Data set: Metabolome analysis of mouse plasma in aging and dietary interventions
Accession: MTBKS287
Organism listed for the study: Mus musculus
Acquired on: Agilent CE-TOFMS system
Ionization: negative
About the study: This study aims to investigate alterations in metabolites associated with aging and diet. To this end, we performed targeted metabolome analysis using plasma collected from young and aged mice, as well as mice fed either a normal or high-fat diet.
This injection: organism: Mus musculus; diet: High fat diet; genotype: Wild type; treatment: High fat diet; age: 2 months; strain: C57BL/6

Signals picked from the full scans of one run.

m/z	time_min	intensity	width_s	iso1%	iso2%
92.279	11.07	3.5e3	7	-	-
118.818	11.07	1.5e3	7	-	-
58.838	11.08	4.0e3	5	-	-
58.941	11.09	4.7e3	3	-	-
94.018	11.09	4.0e3	8	-	-
92.391	11.09	2.7e3	5	-	-
152.064	11.09	2.0e3	6	-	-
92.676	11.09	1.4e3	9	-	-
92.162	11.10	9.6e3	4	-	-
120.779	11.10	2.8e3	11	-	-
120.357	11.11	4.8e3	11	-	-
61.094	11.12	3.0e3	7	-	-
61.199	11.12	2.4e3	11	-	-
119.898	11.15	7.4e3	7	-	-
61.454	11.15	2.0e3	8	-	-
118.984	11.15	1.8e3	5	-	-
119.688	11.16	1.1e4	7	-	-
58.785	11.16	4.1e3	5	-	-
123.986	11.16	1.5e3	6	-	-
152.059	11.17	1.8e3	17	-	-
58.941	11.18	4.6e3	14	-	-
58.976	11.18	4.3e3	4	-	-
92.314	11.18	3.0e3	5	-	-
120.830	11.18	2.9e3	4	-	-
60.827	11.18	2.8e3	7	-	-
121.534	11.19	1.8e3	5	-	-
121.817	11.19	1.5e3	5	-	-
62.149	11.19	1.4e3	9	-	-
92.218	11.20	4.1e3	4	-	-
121.881	11.20	1.5e3	7	-	-
58.615	11.21	3.8e3	7	-	-
60.867	11.21	2.7e3	5	-	-
61.172	11.21	2.3e3	7	-	-
106.021	11.21	1.6e3	3	-	-
61.682	11.21	1.5e3	8	-	-
60.482	11.22	4.0e3	6	-	-
121.175	11.23	2.5e3	3	-	-
118.325	11.23	1.9e3	5	-	-
142.975	11.25	2.6e3	7	-	-
92.504	11.25	1.9e3	7	-	-
